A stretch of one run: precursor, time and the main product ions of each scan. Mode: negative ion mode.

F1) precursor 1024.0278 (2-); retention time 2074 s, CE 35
dominant, >50%: 980.4083; 1002.0283; 1002.7644. intermediate, 15-50%: 965.4963; 970.8906; 987.4843; 993.2488; 1009.2788. minor, <15%: 850.4813; 863.8839; 885.5830; 886.3087; 928.9456; 949.4678; 956.4674; 958.6412; 962.6228; 994.0332.

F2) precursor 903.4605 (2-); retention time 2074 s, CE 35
dominant, >50%: 885.4286. intermediate, 15-50%: 772.1255; 821.0317; 886.1596. minor, <15%: 648.3737; 670.5861; 721.9752; 743.2990; 778.5515; 790.5001; 850.4904; 862.8312; 880.7110; 881.4935; 887.2966; 888.6914; 1356.0516; 1372.0005.

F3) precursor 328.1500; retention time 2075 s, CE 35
dominant, >50%: 241.1800; 298.2345. intermediate, 15-50%: 266.2488; 310.0938. minor, <15%: 103.9625; 223.1864; 279.9698; 284.2659.

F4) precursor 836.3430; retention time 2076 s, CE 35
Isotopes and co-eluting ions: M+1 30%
dominant, >50%: 818.4106. intermediate, 15-50%: 637.2730; 655.2836; 800.3049. minor, <15%: 468.4402; 522.3973; 539.3187; 619.3853; 620.4642; 638.2916; 703.4189; 721.3952; 734.6185; 783.3871; 799.1089; 801.4405; 817.7888; 819.3753.

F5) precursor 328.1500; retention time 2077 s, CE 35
dominant, >50%: 298.1666. intermediate, 15-50%: 241.1236; 266.2096. minor, <15%: 223.0946; 284.1436; 310.2337.

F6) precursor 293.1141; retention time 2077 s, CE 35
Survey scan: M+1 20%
dominant, >50%: 127.9219; 275.1852. minor, <15%: 164.1104; 180.9337; 257.1000.

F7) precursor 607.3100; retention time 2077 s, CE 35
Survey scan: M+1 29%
dominant, >50%: 589.3472. intermediate, 15-50%: 209.1278; 323.3673; 421.1086. minor, <15%: 185.0489; 397.3878; 417.3793; 474.4537; 477.3442; 488.4708; 490.4014; 492.2246; 511.7378; 527.8272; 545.5911; 560.9336; 584.3120; 598.8152.

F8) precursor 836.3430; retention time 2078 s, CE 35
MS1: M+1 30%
dominant, >50%: 818.3922; 819.4069. intermediate, 15-50%: 655.3123; 656.4647; 800.3207; 801.3603. minor, <15%: 539.3484; 540.4119; 620.3273; 637.3704; 638.3954; 721.3548; 722.4005; 783.4725; 784.4768; 802.2336; 815.2105; 820.4579.

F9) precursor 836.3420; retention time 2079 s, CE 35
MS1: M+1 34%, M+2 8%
dominant, >50%: 818.3256. intermediate, 15-50%: 655.3685; 800.3857. minor, <15%: 539.3199; 557.4973; 637.2877; 647.7761; 703.5221; 721.4650; 783.3391; 801.3824; 815.1156; 819.3246.

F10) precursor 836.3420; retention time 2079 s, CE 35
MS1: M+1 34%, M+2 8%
dominant, >50%: 655.3452; 818.3378; 819.4505. intermediate, 15-50%: 656.3638; 800.3265; 801.4451. minor, <15%: 326.2117; 522.2756; 539.4417; 619.4093; 637.3931; 638.3926; 703.4270; 721.3047; 783.3768; 784.4150; 802.3021; 820.4216.

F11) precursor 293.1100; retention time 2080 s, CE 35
dominant, >50%: 127.9352; 275.1250. minor, <15%: 181.0061; 247.0443; 249.2124; 257.2147; 257.9651.

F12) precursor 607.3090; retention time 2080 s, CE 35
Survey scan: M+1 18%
dominant, >50%: 589.4777. intermediate, 15-50%: 209.1046; 323.1901; 421.1773; 492.3742. minor, <15%: 184.9667; 397.1584; 420.4812; 467.9767; 484.8170; 494.0788; 509.3928; 518.9683; 521.4872; 532.8229; 563.5102; 571.0532; 572.1316.

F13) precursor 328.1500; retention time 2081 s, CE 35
dominant, >50%: 241.1163; 298.2359. intermediate, 15-50%: 266.1469. minor, <15%: 103.9216; 223.2097; 280.2256; 284.2508; 310.1260.

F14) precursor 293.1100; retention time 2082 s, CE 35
dominant, >50%: 128.0169; 275.1225. minor, <15%: 164.1288; 181.0665; 247.1041; 257.2114.

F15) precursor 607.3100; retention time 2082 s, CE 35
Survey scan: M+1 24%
dominant, >50%: 589.3777. intermediate, 15-50%: 209.1810; 323.2506; 421.0986. minor, <15%: 185.1433; 357.0170; 397.2347; 404.4748; 426.2466; 492.2783; 517.2347; 531.1993; 550.3757; 561.0389; 577.4016; 582.9921; 585.5168; 590.0590.

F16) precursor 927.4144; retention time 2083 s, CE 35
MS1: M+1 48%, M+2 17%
dominant, >50%: 763.3724. minor, <15%: 631.2443; 648.3848; 745.4135; 746.3736; 896.0125; 908.8913; 909.5750.

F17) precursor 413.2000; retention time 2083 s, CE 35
dominant, >50%: 395.2458. intermediate, 15-50%: 298.1801; 378.3021. minor, <15%: 131.1425; 226.9682; 241.2578; 383.2743; 396.3941.

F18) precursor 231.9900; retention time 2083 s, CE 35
dominant, >50%: 151.9541. minor, <15%: 88.0028; 150.0515; 168.0755; 188.0113; 214.0018.

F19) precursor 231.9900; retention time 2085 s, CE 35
dominant, >50%: 152.0182. intermediate, 15-50%: 188.0285. minor, <15%: 149.9815.

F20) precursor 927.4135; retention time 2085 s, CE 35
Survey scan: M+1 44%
dominant, >50%: 763.4414. minor, <15%: 534.2985; 631.1799; 648.3113; 745.4707; 746.4222; 892.3265; 909.4993.

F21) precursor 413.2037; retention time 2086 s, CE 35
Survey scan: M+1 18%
dominant, >50%: 395.2406. intermediate, 15-50%: 378.2061. minor, <15%: 130.9738; 298.2461; 369.2797; 383.2113; 396.2384.

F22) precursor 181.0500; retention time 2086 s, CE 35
dominant, >50%: 162.9602. minor, <15%: 88.9565; 100.8956; 118.9809; 130.9972; 135.0437.

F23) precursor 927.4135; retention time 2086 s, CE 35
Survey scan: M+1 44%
dominant, >50%: 764.4079. intermediate, 15-50%: 763.3358; 910.3565. minor, <15%: 534.7617; 631.1794; 632.3708; 648.4943; 700.4731; 745.4504; 746.4863; 804.7009; 811.4030; 839.1791; 879.3946; 892.3766; 897.7105; 898.4379; 911.6862.

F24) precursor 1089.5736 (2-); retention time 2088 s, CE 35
dominant, >50%: 555.4102; 1074.8301; 1605.6488. intermediate, 15-50%: 634.0545; 1001.6005; 1065.9181; 1298.6063; 1575.6683; 1606.6454. minor, <15%: 356.3451; 880.4902; 1056.6012; 1058.6257; 1066.7975; 1068.4775; 1071.2986; 1395.5853; 1587.5809.

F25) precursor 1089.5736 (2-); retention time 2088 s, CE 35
dominant, >50%: 555.4343; 1074.5565; 1075.2527; 1605.7046; 1606.7432. intermediate, 15-50%: 556.5219; 1001.5303; 1065.5278; 1066.2739; 1298.6414; 1575.6577; 1607.7545; 1959.9005. minor, <15%: 634.0064; 880.5325; 1268.4548; 1299.7249; 1588.7233.

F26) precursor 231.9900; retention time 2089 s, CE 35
dominant, >50%: 152.0179. minor, <15%: 149.9653; 188.0375.

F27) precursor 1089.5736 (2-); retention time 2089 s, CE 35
dominant, >50%: 555.4449; 1075.0076; 1075.7131; 1605.7189; 1606.6976. intermediate, 15-50%: 556.4426; 634.1099; 1001.8484; 1066.0405; 1298.5977; 1299.6006; 1575.7803; 1576.6271; 1607.7449. minor, <15%: 1002.5337; 1071.9438; 1268.8391; 1300.5798.

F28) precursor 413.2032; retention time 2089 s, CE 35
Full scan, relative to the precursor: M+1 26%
dominant, >50%: 378.2106; 395.1531. intermediate, 15-50%: 298.2571. minor, <15%: 131.0582; 227.2592; 323.1004; 369.2598; 383.3547; 396.3305.

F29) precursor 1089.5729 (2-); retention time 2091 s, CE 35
dominant, >50%: 555.4471; 1074.8347; 1605.6681. intermediate, 15-50%: 556.5269; 1298.6721; 1575.6830; 1576.6246; 1606.6732. minor, <15%: 1002.1331; 1065.6394; 1066.3629; 1071.7517; 1075.6333; 1268.5715; 1299.7019; 1395.6865; 1588.5862; 1607.6724.

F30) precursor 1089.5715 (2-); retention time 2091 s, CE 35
dominant, >50%: 555.4395; 1074.7025; 1605.6206. intermediate, 15-50%: 1065.7177; 1298.6227; 1575.8016; 1606.7281. minor, <15%: 556.3445; 633.9464; 787.6660; 880.5039; 1001.4652; 1071.8755; 1268.7029; 1299.7188; 1395.4578; 1576.7496; 1587.7936.

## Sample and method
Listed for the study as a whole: food metagenome, blank sample
Mass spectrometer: LTQ-FT (Thermo Fisher Scientific)
This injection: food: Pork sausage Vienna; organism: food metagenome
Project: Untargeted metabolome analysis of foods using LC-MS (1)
